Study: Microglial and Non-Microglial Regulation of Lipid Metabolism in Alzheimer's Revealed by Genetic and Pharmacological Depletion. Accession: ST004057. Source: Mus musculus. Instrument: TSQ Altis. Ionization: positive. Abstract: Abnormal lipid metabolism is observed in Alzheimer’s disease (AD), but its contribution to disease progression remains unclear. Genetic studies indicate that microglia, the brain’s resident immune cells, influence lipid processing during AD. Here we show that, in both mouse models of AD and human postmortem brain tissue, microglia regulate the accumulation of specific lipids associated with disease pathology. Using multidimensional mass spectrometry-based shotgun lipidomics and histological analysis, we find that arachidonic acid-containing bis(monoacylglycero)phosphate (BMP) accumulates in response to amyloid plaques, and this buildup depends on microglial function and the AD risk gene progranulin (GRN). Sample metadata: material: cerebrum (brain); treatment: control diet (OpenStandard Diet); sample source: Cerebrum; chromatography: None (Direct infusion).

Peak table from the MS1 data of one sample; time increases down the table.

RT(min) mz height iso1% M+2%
5.04 896.7 7.3e5 88 -
5.04 726.0 4.6e5 - -
5.04 719.1 4.0e5 - -
5.04 969.2 3.7e5 - -
5.04 971.5 3.6e5 - -
5.04 611.6 3.3e5 - -
5.04 952.6 3.2e5 - -
5.04 638.5 2.6e5 - -
5.05 710.6 1.3e6 - -
5.05 953.2 2.7e5 - -
5.06 826.6 1.3e6 49 -
5.06 913.8 6.0e5 - -
5.06 667.1 4.4e5 - -
5.06 979.7 3.4e5 - -
5.06 643.0 2.9e5 - -
5.08 821.7 1.2e6 - -
5.08 899.6 8.1e5 - -
5.08 926.3 3.1e5 - -
5.08 909.9 3.0e5 - -
5.09 718.5 4.9e5 - -
5.09 876.6 4.4e5 - -
5.09 690.4 4.0e5 - -
5.10 848.6 1.9e6 62 -
5.10 828.6 8.0e5 - -
5.10 689.7 3.3e5 - -
5.10 948.4 3.2e5 - -
5.10 886.7 3.2e5 - -
5.10 640.7 3.0e5 - -
5.10 972.2 2.9e5 - -
5.14 854.6 1.1e6 - -
5.14 856.6 6.5e5 68 -
5.14 858.6 5.2e5 - -
5.73 970.6 7.8e6 69 -
5.73 998.6 2.4e6 70 -
5.73 954.5 2.1e6 71 -
5.73 956.6 2.1e6 68 -
5.73 942.6 2.0e6 74 -
5.73 892.5 1.9e6 59 -
5.73 984.6 1.9e6 68 -
5.73 902.5 1.8e6 - -
5.73 903.5 1.7e6 72 -
5.73 929.6 1.7e6 92 -
5.73 969.4 1.7e6 - -
5.73 928.5 1.5e6 - -
5.73 944.6 1.5e6 93 -
5.73 923.6 1.5e6 80 -
5.73 920.6 1.3e6 87 -
5.73 952.5 1.3e6 68 -
5.73 988.6 1.2e6 78 -
5.73 914.6 1.2e6 77 -
5.73 936.5 1.1e6 90 -
5.73 983.6 1.1e6 - -
5.73 901.2 1.1e6 - -
5.73 880.5 1.1e6 67 -
5.73 947.6 1.0e6 87 -
5.73 888.5 9.8e5 85 -
5.73 938.6 9.7e5 85 -
5.73 907.5 9.7e5 73 -
5.73 910.6 9.2e5 78 -
5.73 941.6 9.2e5 - -
5.73 961.5 8.9e5 92 -
5.73 927.6 8.8e5 - -
5.73 960.6 8.8e5 - -
5.73 909.5 8.7e5 - -
5.73 896.4 8.6e5 - -
5.73 997.3 8.3e5 - -
5.73 933.6 8.3e5 89 -
5.73 951.6 8.3e5 - -
5.73 940.5 8.3e5 - -
5.73 964.6 8.3e5 91 -
5.73 886.5 8.1e5 67 -
5.73 918.6 8.0e5 91 -
5.73 913.5 8.0e5 - -
5.73 982.6 7.8e5 - -
5.73 950.6 7.3e5 - -
5.73 980.7 7.2e5 83 -
5.73 979.7 7.0e5 - -
5.73 968.5 6.9e5 - -
5.73 992.5 6.7e5 77 -
5.73 898.6 5.9e5 - -
5.73 994.6 5.3e5 85 -
5.73 978.7 4.9e5 - -
5.74 613.5 2.1e7 43 24
5.74 760.6 1.4e7 50 -
5.74 732.3 1.4e7 48 -
5.74 657.5 1.0e7 48 19
5.74 789.6 8.2e6 - -
5.74 734.5 7.7e6 47 -
5.74 701.5 7.5e6 47 -
5.74 745.6 7.1e6 60 -
5.74 600.4 6.3e6 55 26
5.74 629.5 6.0e6 45 -
5.74 685.3 5.5e6 54 -
5.74 810.6 4.6e6 61 -
5.74 669.4 4.6e6 53 -
5.74 793.6 4.5e6 - -
5.74 750.5 4.4e6 60 -
5.74 705.5 4.4e6 61 -
5.74 749.5 4.3e6 - -
5.74 624.4 4.2e6 - -
5.74 627.4 4.2e6 - -
5.74 607.4 4.1e6 55 -
5.74 714.4 3.9e6 - -
5.74 633.4 3.9e6 48 -
5.74 621.4 3.8e6 58 -
5.74 715.5 3.6e6 - -
5.74 677.5 3.6e6 49 -
5.74 722.5 3.4e6 - -
5.74 612.4 3.4e6 - -
5.74 667.4 3.3e6 - -
5.74 721.5 3.2e6 - -
5.74 752.6 3.2e6 - -
5.74 671.4 3.2e6 56 -
5.74 716.5 3.1e6 - -
5.74 717.5 3.1e6 - -
5.74 804.6 3.0e6 73 -
5.74 628.4 2.9e6 - -
5.74 654.2 2.9e6 - -
5.74 759.6 2.8e6 - -
5.74 625.4 2.8e6 - -
5.74 605.4 2.8e6 62 -
5.74 800.6 2.8e6 80 -
5.74 786.6 2.7e6 - -
5.74 626.4 2.6e6 - -
5.74 803.6 2.6e6 - -
5.74 700.5 2.6e6 - -
5.74 748.5 2.6e6 - -
5.74 609.4 2.6e6 - -
5.74 744.5 2.6e6 - -
5.74 611.3 2.6e6 - -
5.74 778.6 2.5e6 - -
5.74 656.4 2.5e6 - -
5.74 668.4 2.4e6 - -
5.74 809.6 2.4e6 - -
5.74 718.5 2.3e6 - -
5.74 688.4 2.3e6 - -
5.74 693.5 2.3e6 - -
5.74 687.4 2.3e6 - -
5.74 649.4 2.3e6 56 -
5.74 651.4 2.3e6 - -
5.74 631.5 2.3e6 61 -
5.74 641.4 2.3e6 60 -
5.74 772.6 2.2e6 - -
5.74 707.5 2.2e6 - -
5.74 643.5 2.1e6 59 -
5.74 704.5 2.1e6 - -
5.74 655.4 2.1e6 - -
5.74 773.5 2.1e6 - -
5.74 730.6 2.0e6 - -
5.74 797.6 2.0e6 - -
5.74 731.5 2.0e6 - -
5.74 777.6 2.0e6 - -
5.74 610.3 1.9e6 - -
5.74 719.5 1.8e6 - -
5.74 635.4 1.8e6 - -
5.74 664.5 1.8e6 - -
5.74 640.4 1.8e6 - -
5.74 603.4 1.7e6 - -
5.74 619.4 1.7e6 - -
5.74 699.5 1.7e6 - -
5.74 665.5 1.7e6 - -
5.74 689.4 1.7e6 - -
5.74 691.3 1.7e6 - -
5.74 708.5 1.6e6 - -
5.74 709.5 1.6e6 - -
5.74 652.5 1.6e6 - -
5.74 728.5 1.6e6 - -
5.74 727.5 1.6e6 - -
5.74 660.5 1.6e6 - -
5.74 785.6 1.6e6 - -
5.74 729.4 1.6e6 - -
5.74 743.5 1.6e6 - -
5.74 637.4 1.5e6 - -
5.74 639.4 1.5e6 - -
5.74 653.5 1.4e6 - -
5.74 645.5 1.4e6 - -
5.74 720.5 1.4e6 - -
5.74 604.4 1.4e6 - -
5.74 620.4 1.4e6 - -
5.74 647.4 1.3e6 - -
5.74 712.5 1.3e6 - -
5.74 726.5 1.3e6 - -
5.74 836.6 1.3e6 - -
5.74 636.4 1.2e6 - -
5.74 666.4 1.2e6 - -
5.74 663.5 1.2e6 - -
5.74 684.4 1.2e6 - -
5.74 837.6 1.1e6 - -
5.74 648.4 1.1e6 - -
5.74 646.4 1.1e6 - -
5.74 853.6 1.0e6 - -
5.74 914.1 9.4e5 - -
5.74 916.6 9.1e5 78 -
5.74 884.6 7.0e5 - -
5.74 875.6 6.2e5 - -
5.74 874.6 5.9e5 - -
5.76 674.4 7.9e6 50 22
5.76 673.4 4.4e6 - -
5.76 617.4 4.3e6 53 -
5.76 661.5 3.9e6 46 -
5.76 623.4 1.9e6 - -
5.76 847.6 1.2e6 - -
5.76 877.7 7.0e5 - -
5.77 864.6 7.7e5 77 -
5.77 863.6 6.2e5 - -
5.78 937.1 3.2e5 - -
5.78 947.2 3.2e5 - -
5.78 997.6 3.1e5 - -
5.78 939.2 3.0e5 - -
5.78 950.9 2.9e5 - -
5.80 873.6 3.8e5 - -
5.80 978.1 2.9e5 - -
5.81 691.6 5.3e5 - -
5.81 907.1 4.1e5 - -
5.81 885.2 3.6e5 - -
5.81 910.1 2.9e5 - -
5.81 949.5 2.6e5 - -
5.82 862.4 5.4e5 - -
5.82 688.7 5.0e5 - -
5.82 867.6 3.8e5 - -
5.82 643.2 3.7e5 - -
5.82 945.2 3.1e5 - -
5.82 990.0 3.0e5 - -
5.82 880.2 2.9e5 - -
5.82 995.1 2.8e5 96 -
5.84 909.2 3.0e5 - -
5.84 975.1 2.9e5 - -
5.85 966.2 3.4e5 - -
5.85 935.7 3.4e5 - -
5.85 933.1 3.0e5 - -
5.85 974.1 2.9e5 - -
5.85 930.9 2.8e5 - -
5.85 986.9 2.7e5 - -
5.86 896.6 6.0e5 - -
5.86 868.6 4.7e5 - -
5.86 866.7 4.5e5 - -
5.86 622.5 4.1e5 - -
5.86 895.8 3.3e5 - -
5.86 991.4 2.9e5 - -
5.88 822.6 1.6e6 - -
5.88 719.4 5.3e5 - -
5.88 890.6 4.1e5 - -
5.88 979.1 3.2e5 - -
5.88 874.2 3.1e5 - -
5.88 968.0 2.9e5 - -
5.89 689.1 4.5e5 - -
5.89 879.6 4.1e5 - -
5.89 882.0 3.8e5 - -
5.89 956.6 3.1e5 - -
5.89 869.1 3.0e5 - -
5.91 942.1 3.4e5 - -
5.91 924.4 3.0e5 - -
5.91 911.8 2.9e5 - -
5.91 907.9 2.7e5 - -
5.92 855.6 6.5e5 - -
5.92 671.3 4.5e5 - -
5.92 898.2 4.2e5 - -
5.92 649.0 4.0e5 - -
5.92 972.0 3.7e5 - -
5.92 654.8 3.5e5 - -
5.92 990.9 3.4e5 - -
5.92 965.1 3.1e5 - -
5.92 954.3 3.0e5 - -
5.92 977.1 3.0e5 - -
5.92 953.3 2.6e5 - -
5.93 885.7 4.8e5 - -
5.93 892.8 3.7e5 - -
5.93 995.6 3.4e5 - -
5.93 941.0 3.3e5 - -
5.93 906.4 2.7e5 - -
5.93 929.1 2.7e5 - -
5.95 968.9 3.4e5 - -
5.96 826.8 5.4e5 - -
5.96 846.4 5.3e5 - -
5.96 645.7 4.8e5 - -
5.96 919.7 3.3e5 - -
5.96 988.2 3.2e5 - -
5.96 868.0 2.7e5 - -
5.96 976.6 2.6e5 - -
5.96 997.6 2.5e5 - -
5.97 923.4 4.8e5 - -
5.97 876.7 3.9e5 - -
5.97 603.9 3.3e5 - -
5.97 643.1 2.9e5 - -
5.97 979.4 2.9e5 - -
5.97 921.2 2.7e5 - -
5.97 992.9 2.7e5 - -
5.97 994.3 2.6e5 - -
5.99 715.6 4.9e5 - -
5.99 625.9 2.7e5 - -
6.00 651.6 5.1e5 - -
6.00 921.7 3.8e5 - -
6.00 960.8 3.2e5 - -
6.00 911.3 3.1e5 - -
6.00 876.0 2.9e5 - -
6.00 926.3 2.7e5 - -
6.00 955.3 2.7e5 - -
6.00 973.7 2.6e5 - -
6.01 687.8 5.6e5 - -
6.01 943.8 3.0e5 92 -
6.01 902.2 2.8e5 - -
6.03 744.6 6.1e5 - -
6.03 716.2 3.6e5 - -
6.03 627.0 3.4e5 - -
6.04 896.4 4.2e5 - -
6.04 717.9 3.4e5 - -
6.04 961.4 2.9e5 - -
6.05 855.0 4.0e5 - -
6.05 987.0 3.3e5 93 -
6.05 925.8 3.2e5 - -
6.05 873.0 2.9e5 - -
6.05 932.1 2.6e5 - -
6.07 970.0 4.1e5 95 -
6.08 677.5 7.4e5 - -
6.08 897.9 3.2e5 - -
6.09 719.8 4.3e5 - -
6.09 867.6 4.1e5 - -
6.09 977.7 3.0e5 - -
6.09 926.4 2.9e5 - -
6.09 879.4 2.8e5 - -
6.09 611.7 2.7e5 - -
6.09 997.9 2.7e5 - -
6.11 990.6 3.0e5 - -
6.11 938.8 2.9e5 - -
6.11 935.2 2.6e5 - -
6.12 828.9 5.3e5 - -
6.12 690.7 4.5e5 - -
6.12 627.4 4.4e5 - -
6.12 996.4 2.9e5 - -
6.12 886.6 2.7e5 - -
6.13 750.3 1.1e6 - -
6.13 846.6 8.1e5 - -
6.13 896.7 3.8e5 - -
6.13 686.6 3.4e5 - -
6.13 965.6 2.8e5 - -
6.15 955.7 2.8e5 - -
6.15 954.6 2.7e5 - -
6.15 951.8 2.7e5 - -
6.16 619.2 3.5e5 - -
6.16 986.2 2.9e5 88 -
6.16 943.0 2.6e5 - -
6.17 857.3 3.1e5 - -
6.19 605.0 3.2e5 - -
6.19 665.3 2.9e5 - -
6.20 845.6 4.7e5 - -
6.20 895.1 4.1e5 - -
6.20 865.6 3.9e5 - -
6.20 893.7 3.3e5 - -
6.20 935.7 2.9e5 - -
6.20 888.0 2.7e5 - -
6.21 858.6 5.0e5 - -
6.21 906.7 3.4e5 - -
6.21 910.0 2.6e5 - -
6.21 929.5 2.5e5 - -
6.23 745.6 6.9e5 - -
6.23 970.5 4.1e5 - -
6.23 715.7 3.9e5 - -
6.23 625.0 3.9e5 - -
6.23 999.2 3.1e5 - -
6.24 731.0 1.0e6 - -
6.24 976.1 3.1e5 - -
6.24 968.8 3.0e5 - -
6.24 887.5 2.9e5 - -
6.25 667.2 4.5e5 - -
6.25 655.9 2.7e5 - -
6.25 972.9 2.6e5 - -
6.27 712.0 5.8e5 - -
6.27 612.9 3.7e5 - -
6.27 984.7 2.6e5 - -
6.28 750.9 4.8e5 - -
6.28 688.1 3.9e5 - -
6.28 939.6 3.2e5 - -
6.28 876.0 2.9e5 - -
6.29 778.9 8.8e5 - -
6.29 947.9 2.6e5 - -
6.31 971.3 3.8e5 - -
6.31 961.6 3.2e5 94 -
6.31 988.4 3.2e5 - -
6.31 909.5 2.9e5 - -
6.31 894.8 2.7e5 - -
6.32 853.6 6.3e5 - -
6.32 728.5 4.0e5 - -
6.32 913.1 3.0e5 - -
6.32 909.1 2.8e5 - -
6.32 945.2 2.7e5 - -
6.32 714.9 2.6e5 - -
6.32 974.2 2.6e5 94 -
6.33 823.6 9.8e5 - -
6.33 824.6 8.6e5 - -
6.33 716.3 4.4e5 - -
6.33 869.3 3.4e5 - -
6.33 929.7 3.1e5 - -
6.35 715.4 5.7e5 - -
6.35 916.7 3.0e5 - -
6.36 672.3 3.9e5 - -
6.36 645.2 3.3e5 - -
6.36 950.5 3.0e5 - -
6.36 889.8 2.9e5 - -
6.36 996.8 2.6e5 - -
6.37 876.5 5.6e5 - -
